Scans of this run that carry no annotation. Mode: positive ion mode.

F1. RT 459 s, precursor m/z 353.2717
peak_mz | 95.095 | 100.976 | 112.025 | 112.997 | 114.024 | 114.092 | 125.037 | 131.003 | 132.006 | 134.995 | 139.112 | 149.015 | 150.018 | 168.993 | 181.058 | 188.918 | 194.906 | 201.072 | 218.947 | 219.946 | 223.054 | 227.096 | 230.928 | 247.062 | 264.282 | 278.905 | 286.902 | 294.916 | 295.042 | 295.202 | 296.197 | 297.193 | 309.140 | 313.218 | 314.206 | 331.220
Height | 285 | 373 | 419 | 373 | 336 | 264 | 233 | 999 | 259 | 331 | 264 | 481 | 254 | 378 | 243 | 336 | 310 | 269 | 393 | 264 | 326 | 295 | 264 | 259 | 280 | 233 | 259 | 295 | 310 | 487 | 466 | 285 | 316 | 575 | 471 | 507

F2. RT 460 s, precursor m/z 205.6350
peak_mz | 95.090 | 96.091 | 98.977 | 99.081 | 100.994 | 105.945 | 109.105 | 112.993 | 115.025 | 125.988 | 131.003 | 132.007 | 143.999 | 146.961 | 149.012 | 159.091 | 161.060 | 167.019 | 167.043 | 181.956 | 182.980 | 191.135 | 197.043 | 199.026 | 201.047
Height | 124 | 240 | 372 | 178 | 205 | 54 | 232 | 612 | 225 | 159 | 999 | 201 | 236 | 163 | 674 | 166 | 194 | 225 | 178 | 298 | 248 | 166 | 178 | 232 | 112

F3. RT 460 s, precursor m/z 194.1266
peak_mz | 97.995 | 98.976 | 112.991 | 113.939 | 116.932 | 119.090 | 131.003 | 132.008 | 134.942 | 149.018 | 164.932 | 167.019 | 168.928 | 170.066 | 174.975
Height | 291 | 212 | 357 | 291 | 357 | 478 | 999 | 484 | 363 | 400 | 327 | 345 | 212 | 248 | 375

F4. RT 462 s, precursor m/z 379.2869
peak_mz | 122.106 | 125.001 | 131.002 | 145.104 | 174.010 | 187.041 | 216.928 | 220.954 | 227.018 | 230.999 | 240.928 | 245.157 | 258.878 | 266.909 | 272.897 | 276.900 | 279.888 | 291.909 | 292.908 | 294.188 | 294.216 | 294.907 | 294.933 | 302.853 | 302.891 | 303.180 | 309.907 | 311.189 | 319.151 | 331.217 | 337.205 | 339.223 | 346.933 | 352.882 | 370.863 | 377.206
Height | 577 | 618 | 783 | 618 | 474 | 505 | 515 | 618 | 587 | 649 | 536 | 556 | 679 | 598 | 649 | 773 | 690 | 598 | 608 | 690 | 474 | 958 | 505 | 690 | 515 | 494 | 566 | 474 | 577 | 999 | 536 | 494 | 546 | 474 | 505 | 536

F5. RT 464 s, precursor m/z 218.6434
peak_mz | 95.087 | 97.096 | 100.990 | 111.093 | 112.990 | 116.984 | 119.001 | 131.002 | 131.065 | 138.051 | 140.918 | 140.958 | 149.014 | 152.096 | 157.042 | 176.061 | 182.061 | 200.004 | 207.068
Height | 190 | 319 | 301 | 254 | 550 | 264 | 268 | 999 | 42 | 254 | 278 | 199 | 351 | 296 | 217 | 130 | 264 | 204 | 208

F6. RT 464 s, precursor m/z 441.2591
peak_mz | 78.960 | 131.095 | 165.001 | 165.035 | 166.131 | 172.127 | 181.028 | 184.072 | 262.899 | 299.906 | 308.993 | 313.207 | 321.215 | 322.227 | 323.228 | 324.255 | 326.895 | 334.251 | 334.371 | 339.089 | 339.223 | 340.226 | 341.229 | 342.882 | 351.239 | 354.034 | 357.240 | 358.237 | 359.126 | 367.250 | 373.890 | 379.025 | 380.965 | 388.848 | 403.308 | 420.220
Height | 177 | 241 | 204 | 219 | 219 | 192 | 234 | 181 | 222 | 287 | 215 | 207 | 999 | 185 | 170 | 222 | 196 | 185 | 189 | 189 | 811 | 204 | 185 | 170 | 166 | 200 | 271 | 385 | 200 | 192 | 173 | 241 | 200 | 275 | 275 | 245

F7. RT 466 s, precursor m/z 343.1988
peak_mz | 105.004 | 105.013 | 110.976 | 114.064 | 119.081 | 124.993 | 128.989 | 132.998 | 137.027 | 137.056 | 137.131 | 150.005 | 150.061 | 151.040 | 163.008 | 166.036 | 171.032 | 182.961 | 183.069 | 189.048 | 193.055 | 202.056 | 205.062 | 211.068 | 216.931 | 219.088 | 228.069 | 232.081 | 235.076 | 251.103 | 257.052 | 257.113 | 261.124 | 289.107 | 331.216 | 343.200
Height | 156 | 142 | 247 | 161 | 134 | 134 | 161 | 153 | 228 | 140 | 185 | 153 | 142 | 145 | 153 | 161 | 158 | 158 | 164 | 166 | 226 | 140 | 137 | 333 | 148 | 137 | 166 | 193 | 183 | 252 | 164 | 140 | 188 | 145 | 156 | 999

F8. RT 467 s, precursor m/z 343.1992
peak_mz | 104.960 | 104.995 | 110.973 | 121.103 | 123.047 | 131.086 | 143.005 | 145.028 | 157.023 | 165.024 | 169.029 | 175.046 | 175.085 | 177.061 | 180.002 | 193.052 | 207.140 | 210.066 | 211.068 | 214.940 | 216.076 | 218.923 | 221.051 | 225.028 | 228.099 | 232.065 | 255.087 | 263.099 | 265.114 | 275.096 | 280.969 | 295.176 | 296.984 | 302.154 | 341.409 | 343.199
Height | 298 | 212 | 175 | 212 | 232 | 200 | 241 | 294 | 220 | 253 | 249 | 179 | 192 | 212 | 188 | 208 | 228 | 253 | 179 | 265 | 228 | 241 | 196 | 208 | 236 | 294 | 228 | 196 | 179 | 269 | 220 | 179 | 192 | 200 | 184 | 999

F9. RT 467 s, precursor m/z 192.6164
peak_mz | 92.057 | 97.967 | 106.079 | 108.095 | 109.101 | 110.976 | 111.009 | 119.018 | 119.090 | 121.107 | 124.044 | 128.993 | 133.101 | 134.000 | 134.072 | 135.016 | 137.026 | 139.006 | 142.998 | 146.067 | 148.083 | 152.956 | 156.091 | 159.043 | 161.013 | 161.065 | 162.044 | 165.027 | 167.071 | 168.042 | 171.014 | 171.118 | 175.035 | 185.056 | 189.045 | 191.043
Height | 393 | 393 | 340 | 273 | 400 | 426 | 306 | 899 | 340 | 333 | 326 | 246 | 333 | 200 | 413 | 313 | 999 | 306 | 293 | 400 | 506 | 333 | 513 | 306 | 373 | 326 | 313 | 313 | 280 | 400 | 300 | 260 | 413 | 306 | 553 | 293

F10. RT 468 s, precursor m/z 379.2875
peak_mz | 98.984 | 112.028 | 119.087 | 136.931 | 147.000 | 149.014 | 149.034 | 169.032 | 174.993 | 181.125 | 193.943 | 199.099 | 207.131 | 226.925 | 227.195 | 240.919 | 256.883 | 258.879 | 264.854 | 272.879 | 276.884 | 280.893 | 288.894 | 294.903 | 299.073 | 299.854 | 311.191 | 312.921 | 313.207 | 315.796 | 321.206 | 329.212 | 339.221 | 340.238 | 350.911 | 354.881
Height | 352 | 352 | 286 | 235 | 239 | 197 | 277 | 328 | 244 | 272 | 328 | 225 | 277 | 202 | 267 | 230 | 305 | 211 | 314 | 230 | 235 | 263 | 206 | 422 | 244 | 239 | 305 | 253 | 225 | 225 | 267 | 216 | 999 | 464 | 277 | 356

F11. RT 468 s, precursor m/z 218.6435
peak_mz | 91.057 | 93.068 | 94.069 | 95.089 | 98.976 | 100.972 | 100.996 | 101.954 | 101.999 | 106.091 | 107.087 | 109.102 | 112.992 | 113.990 | 115.029 | 121.103 | 123.113 | 124.117 | 125.015 | 126.040 | 131.003 | 132.006 | 132.122 | 133.012 | 133.035 | 134.993 | 136.126 | 136.940 | 137.133 | 142.073 | 149.014 | 151.013 | 181.063 | 202.962 | 208.006 | 217.104
Height | 132 | 113 | 115 | 81 | 239 | 126 | 81 | 121 | 100 | 147 | 296 | 181 | 343 | 90 | 96 | 145 | 90 | 79 | 85 | 85 | 999 | 87 | 104 | 117 | 117 | 96 | 121 | 81 | 124 | 81 | 537 | 90 | 83 | 124 | 87 | 83

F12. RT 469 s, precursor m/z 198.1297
peak_mz | 98.974 | 100.990 | 112.991 | 113.996 | 114.924 | 116.984 | 122.954 | 126.936 | 131.004 | 134.109 | 134.944 | 138.952 | 140.960 | 149.016 | 156.967 | 157.964 | 158.972 | 163.968 | 167.025 | 168.970 | 171.074 | 174.971 | 175.982 | 176.986 | 177.058 | 177.983 | 183.093 | 192.983 | 193.985 | 194.998
Height | 892 | 565 | 315 | 321 | 244 | 250 | 238 | 369 | 285 | 262 | 155 | 410 | 761 | 315 | 434 | 250 | 999 | 333 | 303 | 262 | 363 | 321 | 161 | 488 | 71 | 226 | 404 | 250 | 291 | 256

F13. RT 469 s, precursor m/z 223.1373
peak_mz | 91.054 | 95.085 | 97.965 | 97.989 | 101.946 | 105.073 | 112.991 | 119.086 | 121.101 | 131.002 | 131.956 | 132.090 | 133.099 | 134.944 | 134.995 | 136.942 | 140.958 | 143.091 | 143.999 | 146.108 | 149.015 | 152.956 | 153.960 | 154.011 | 158.971 | 159.124 | 161.966 | 174.144 | 175.027 | 176.984 | 177.965 | 179.121 | 182.991 | 194.995 | 202.041 | 216.041
Height | 253 | 253 | 236 | 183 | 222 | 310 | 266 | 484 | 175 | 999 | 222 | 227 | 236 | 227 | 218 | 279 | 161 | 196 | 253 | 205 | 414 | 441 | 201 | 249 | 214 | 214 | 275 | 279 | 262 | 236 | 253 | 205 | 236 | 135 | 236 | 196

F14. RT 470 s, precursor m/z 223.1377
peak_mz | 95.083 | 97.991 | 100.992 | 105.075 | 107.088 | 109.103 | 119.092 | 120.952 | 121.102 | 131.003 | 133.035 | 133.100 | 135.118 | 136.089 | 136.124 | 140.956 | 147.118 | 148.083 | 149.012 | 152.955 | 155.976 | 156.917 | 158.970 | 169.112 | 170.968 | 176.985 | 177.983 | 180.950 | 182.964 | 193.165 | 198.002 | 198.961 | 200.072 | 201.021 | 208.934 | 213.076
Height | 276 | 250 | 302 | 270 | 333 | 343 | 312 | 270 | 323 | 999 | 229 | 338 | 281 | 291 | 265 | 229 | 224 | 234 | 239 | 265 | 255 | 302 | 286 | 276 | 297 | 364 | 250 | 229 | 286 | 187 | 198 | 281 | 328 | 265 | 354 | 359

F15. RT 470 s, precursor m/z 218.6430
peak_mz | 90.102 | 97.102 | 98.016 | 98.978 | 99.053 | 108.993 | 112.990 | 121.104 | 131.003 | 132.029 | 133.099 | 137.138 | 149.014 | 150.014 | 153.131 | 157.017 | 164.133 | 167.022 | 175.006 | 175.162 | 178.116 | 189.049 | 191.176 | 194.920 | 197.054 | 199.998 | 207.065 | 212.931 | 217.095
Height | 161 | 214 | 241 | 281 | 58 | 250 | 419 | 562 | 999 | 49 | 303 | 272 | 919 | 227 | 268 | 165 | 156 | 196 | 116 | 94 | 165 | 232 | 236 | 334 | 285 | 192 | 227 | 236 | 170

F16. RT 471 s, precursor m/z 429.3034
peak_mz | 121.103 | 138.983 | 148.105 | 163.029 | 188.918 | 192.146 | 221.001 | 226.952 | 239.248 | 276.888 | 295.087 | 296.202 | 299.086 | 311.296 | 312.301 | 312.906 | 313.872 | 313.907 | 317.184 | 318.884 | 319.194 | 326.219 | 331.231 | 333.147 | 337.213 | 339.215 | 340.234 | 340.871 | 341.233 | 343.192 | 357.248 | 368.842 | 387.213 | 396.277 | 399.234 | 420.257
Height | 479 | 437 | 420 | 495 | 302 | 520 | 285 | 361 | 319 | 479 | 277 | 487 | 420 | 302 | 428 | 546 | 428 | 285 | 336 | 336 | 428 | 554 | 512 | 369 | 462 | 999 | 520 | 596 | 445 | 546 | 504 | 302 | 344 | 369 | 344 | 327

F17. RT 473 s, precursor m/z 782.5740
peak_mz | 146.978 | 184.074 | 185.077 | 205.128 | 208.003 | 337.278 | 354.918 | 361.355 | 362.858 | 380.293 | 389.319 | 392.309 | 421.936 | 469.192 | 490.378 | 504.357 | 518.326 | 599.510 | 600.512 | 603.531 | 603.795 | 610.548 | 640.556 | 650.766 | 660.734 | 675.742 | 684.715 | 692.837 | 712.732 | 722.509 | 722.622 | 723.496 | 725.525 | 746.511 | 763.105 | 782.568
Height | 162 | 999 | 290 | 170 | 198 | 126 | 137 | 112 | 165 | 123 | 170 | 140 | 142 | 145 | 148 | 170 | 131 | 301 | 126 | 120 | 117 | 137 | 123 | 154 | 120 | 140 | 114 | 145 | 134 | 123 | 134 | 374 | 126 | 123 | 123 | 603

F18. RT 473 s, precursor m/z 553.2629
peak_mz | 142.168 | 146.983 | 194.937 | 221.119 | 225.073 | 249.168 | 250.937 | 255.103 | 313.202 | 326.913 | 330.123 | 332.946 | 375.322 | 398.141 | 419.190 | 419.735 | 420.190 | 429.227 | 442.493 | 443.000 | 443.889 | 458.771 | 469.791 | 478.079 | 478.323 | 478.367 | 479.357 | 480.751 | 482.987 | 496.823 | 497.808 | 503.107 | 515.136 | 524.256 | 542.474 | 553.264
Height | 15 | 16 | 15 | 12 | 12 | 17 | 11 | 12 | 12 | 15 | 19 | 13 | 12 | 17 | 56 | 13 | 15 | 17 | 18 | 15 | 12 | 12 | 13 | 20 | 16 | 12 | 13 | 13 | 15 | 12 | 14 | 17 | 12 | 14 | 15 | 999

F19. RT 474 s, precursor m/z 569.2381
peak_mz | 184.075 | 197.079 | 209.080 | 213.100 | 288.924 | 310.903 | 319.197 | 321.212 | 322.216 | 333.873 | 338.932 | 339.247 | 341.251 | 349.220 | 373.270 | 379.211 | 387.848 | 390.825 | 392.846 | 398.896 | 400.966 | 404.929 | 408.300 | 430.787 | 451.164 | 465.350 | 466.704 | 472.807 | 477.945 | 479.338 | 481.231 | 490.373 | 519.659 | 525.329 | 525.362 | 569.237
Height | 99 | 91 | 95 | 127 | 89 | 95 | 83 | 113 | 137 | 77 | 87 | 79 | 143 | 109 | 103 | 107 | 127 | 79 | 75 | 89 | 77 | 79 | 81 | 119 | 107 | 77 | 151 | 133 | 77 | 107 | 85 | 81 | 149 | 135 | 77 | 999

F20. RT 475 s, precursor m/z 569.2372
peak_mz | 117.961 | 151.028 | 158.959 | 159.966 | 200.018 | 235.122 | 240.879 | 274.228 | 274.898 | 288.924 | 317.145 | 336.157 | 339.236 | 356.976 | 357.221 | 361.003 | 388.797 | 396.863 | 401.265 | 410.881 | 420.314 | 429.021 | 453.195 | 453.822 | 477.249 | 478.310 | 480.816 | 491.382 | 505.780 | 520.939 | 525.327 | 526.217 | 530.801 | 564.243 | 565.564 | 569.236
Height | 97 | 92 | 137 | 78 | 87 | 56 | 69 | 64 | 76 | 78 | 70 | 101 | 101 | 94 | 80 | 95 | 62 | 76 | 78 | 64 | 67 | 70 | 87 | 87 | 80 | 66 | 67 | 97 | 89 | 67 | 64 | 64 | 56 | 83 | 67 | 999

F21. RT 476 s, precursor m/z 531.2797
peak_mz | 91.057 | 119.087 | 123.942 | 133.067 | 133.108 | 135.081 | 152.996 | 159.121 | 172.117 | 173.011 | 242.032 | 262.924 | 263.141 | 264.143 | 280.189 | 301.017 | 319.226 | 321.223 | 330.887 | 337.223 | 343.199 | 351.888 | 361.253 | 363.226 | 367.277 | 396.273 | 396.903 | 397.956 | 403.860 | 424.367 | 441.841 | 455.953 | 458.809 | 479.355 | 490.381 | 514.789
Height | 111 | 999 | 182 | 134 | 162 | 137 | 168 | 142 | 145 | 108 | 196 | 122 | 157 | 194 | 174 | 122 | 128 | 108 | 151 | 114 | 114 | 137 | 145 | 117 | 196 | 142 | 128 | 142 | 171 | 134 | 151 | 108 | 128 | 117 | 125 | 157

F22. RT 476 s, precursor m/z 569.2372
peak_mz | 117.961 | 165.088 | 174.104 | 226.951 | 266.113 | 319.852 | 325.270 | 331.223 | 343.192 | 350.113 | 350.288 | 370.266 | 371.181 | 371.814 | 382.867 | 392.850 | 416.825 | 430.296 | 444.803 | 455.838 | 463.827 | 478.325 | 483.990 | 490.385 | 492.839 | 494.913 | 501.153 | 507.078 | 511.790 | 512.389 | 520.194 | 529.349 | 532.830 | 538.819 | 567.381 | 569.235
Height | 217 | 245 | 185 | 139 | 167 | 114 | 139 | 149 | 117 | 210 | 210 | 132 | 174 | 210 | 110 | 121 | 203 | 299 | 149 | 135 | 128 | 331 | 164 | 124 | 124 | 256 | 213 | 178 | 128 | 167 | 174 | 217 | 146 | 142 | 121 | 999

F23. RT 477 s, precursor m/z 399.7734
peak_mz | 105.034 | 123.113 | 124.997 | 125.059 | 137.059 | 163.021 | 192.944 | 203.104 | 242.063 | 248.911 | 250.969 | 270.284 | 272.149 | 283.256 | 288.931 | 295.194 | 296.192 | 301.898 | 312.885 | 313.209 | 317.241 | 320.842 | 321.211 | 322.227 | 325.220 | 331.222 | 332.227 | 333.691 | 335.241 | 339.064 | 339.223 | 340.221 | 341.233 | 355.260 | 382.408 | 386.305
Height | 323 | 304 | 348 | 329 | 379 | 372 | 310 | 422 | 385 | 329 | 323 | 428 | 348 | 354 | 459 | 410 | 403 | 410 | 304 | 726 | 354 | 316 | 707 | 335 | 323 | 999 | 298 | 304 | 348 | 366 | 794 | 596 | 335 | 422 | 316 | 379

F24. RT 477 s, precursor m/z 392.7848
peak_mz | 97.104 | 125.982 | 149.030 | 167.037 | 180.972 | 198.973 | 222.908 | 237.920 | 238.178 | 246.143 | 252.162 | 256.905 | 264.272 | 295.205 | 312.921 | 313.208 | 314.210 | 318.877 | 321.206 | 321.228 | 330.879 | 331.217 | 332.852 | 335.252 | 337.208 | 338.212 | 339.226 | 339.892 | 341.869 | 352.366 | 353.263 | 357.248 | 362.241 | 375.693 | 381.661 | 391.198
Height | 324 | 269 | 351 | 340 | 423 | 285 | 390 | 296 | 335 | 291 | 274 | 291 | 307 | 538 | 302 | 648 | 571 | 362 | 521 | 362 | 362 | 274 | 340 | 291 | 324 | 346 | 999 | 318 | 329 | 329 | 307 | 274 | 291 | 346 | 406 | 362

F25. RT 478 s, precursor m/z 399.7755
peak_mz | 162.947 | 184.076 | 193.090 | 194.937 | 216.176 | 239.094 | 266.974 | 268.120 | 280.699 | 295.195 | 296.206 | 301.698 | 312.885 | 313.212 | 314.211 | 317.230 | 318.213 | 321.211 | 322.214 | 326.208 | 331.239 | 333.251 | 337.201 | 339.223 | 339.265 | 340.229 | 342.230 | 343.221 | 350.180 | 354.900 | 357.245 | 371.669 | 374.236 | 377.025 | 379.894 | 382.396
Height | 194 | 191 | 211 | 228 | 154 | 208 | 148 | 215 | 211 | 201 | 191 | 251 | 194 | 419 | 191 | 208 | 164 | 191 | 164 | 221 | 218 | 168 | 174 | 999 | 194 | 268 | 396 | 218 | 178 | 174 | 245 | 194 | 168 | 225 | 241 | 151

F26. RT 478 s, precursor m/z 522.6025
peak_mz | 104.108 | 125.001 | 150.969 | 184.073 | 212.023 | 265.250 | 270.314 | 282.908 | 301.926 | 310.051 | 332.104 | 339.235 | 358.847 | 362.885 | 371.166 | 371.676 | 372.878 | 396.907 | 405.161 | 414.285 | 417.170 | 422.966 | 436.028 | 438.796 | 442.795 | 450.200 | 456.349 | 465.251 | 474.457 | 475.320 | 501.804 | 503.334 | 504.241 | 522.599
Height | 100 | 107 | 85 | 91 | 72 | 76 | 89 | 85 | 78 | 83 | 104 | 85 | 68 | 74 | 91 | 109 | 68 | 85 | 117 | 78 | 57 | 102 | 152 | 63 | 61 | 92 | 85 | 92 | 57 | 63 | 74 | 54 | 118 | 999

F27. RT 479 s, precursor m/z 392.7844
peak_mz | 161.973 | 189.052 | 214.080 | 242.067 | 248.942 | 255.033 | 261.164 | 270.141 | 276.881 | 280.143 | 280.924 | 281.797 | 295.195 | 299.889 | 304.910 | 307.093 | 310.928 | 312.921 | 313.210 | 314.221 | 319.199 | 321.213 | 330.919 | 331.214 | 332.144 | 332.225 | 336.215 | 337.216 | 339.217 | 345.233 | 346.877 | 346.918 | 352.142 | 367.182 | 374.895 | 376.167
Height | 349 | 420 | 428 | 365 | 396 | 389 | 436 | 420 | 523 | 365 | 420 | 516 | 507 | 484 | 452 | 476 | 626 | 365 | 563 | 333 | 634 | 999 | 531 | 753 | 444 | 698 | 317 | 373 | 904 | 468 | 325 | 365 | 444 | 428 | 380 | 317

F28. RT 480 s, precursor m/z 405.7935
peak_mz | 104.109 | 123.119 | 130.015 | 146.980 | 150.105 | 180.964 | 184.075 | 225.907 | 250.109 | 274.162 | 275.175 | 280.086 | 280.849 | 282.232 | 292.905 | 295.197 | 297.240 | 301.898 | 302.877 | 313.717 | 319.201 | 321.221 | 322.219 | 323.190 | 331.219 | 338.205 | 339.225 | 345.115 | 345.293 | 347.229 | 349.224 | 357.254 | 360.895 | 368.896 | 403.152 | 403.318
Height | 326 | 267 | 257 | 247 | 277 | 287 | 252 | 252 | 242 | 237 | 317 | 223 | 237 | 331 | 232 | 816 | 257 | 267 | 252 | 237 | 218 | 999 | 321 | 237 | 500 | 262 | 534 | 228 | 292 | 326 | 287 | 252 | 559 | 223 | 247 | 252

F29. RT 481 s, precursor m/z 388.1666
peak_mz | 111.030 | 119.096 | 120.080 | 121.965 | 146.983 | 147.118 | 149.024 | 162.138 | 188.150 | 248.905 | 274.898 | 288.194 | 297.207 | 299.913 | 300.931 | 309.259 | 310.924 | 313.209 | 326.855 | 329.682 | 331.217 | 334.222 | 335.868 | 337.208 | 342.882 | 346.229 | 356.209 | 362.881 | 368.136 | 385.906 | 386.211
Height | 329 | 375 | 329 | 295 | 355 | 999 | 490 | 442 | 389 | 282 | 315 | 295 | 268 | 382 | 329 | 268 | 416 | 597 | 302 | 268 | 436 | 389 | 309 | 255 | 235 | 335 | 275 | 235 | 241 | 275 | 261

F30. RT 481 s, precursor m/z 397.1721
peak_mz | 119.083 | 125.004 | 134.942 | 138.107 | 147.055 | 147.120 | 161.132 | 163.016 | 189.164 | 210.083 | 243.068 | 244.083 | 247.237 | 290.897 | 295.192 | 295.333 | 295.901 | 297.234 | 300.900 | 305.216 | 313.132 | 321.213 | 331.223 | 331.883 | 332.222 | 340.231 | 341.877 | 355.260 | 356.146 | 356.239 | 357.284 | 365.145 | 366.145 | 367.773 | 374.132 | 374.656
Height | 202 | 159 | 199 | 185 | 189 | 999 | 175 | 179 | 324 | 185 | 159 | 179 | 165 | 205 | 298 | 238 | 162 | 169 | 175 | 155 | 169 | 364 | 298 | 179 | 162 | 155 | 155 | 179 | 420 | 222 | 202 | 377 | 179 | 271 | 238 | 410

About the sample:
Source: Homo sapiens
Acquired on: maXis
Material: sputum
Clinical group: cystic fibrosis
Extract: ethyl acetate then methanol
Method: Bruker maXis qTOF, positive mode, LC-MS/MS
Study: CF Sputum Samples Exacerbation Longitudinal
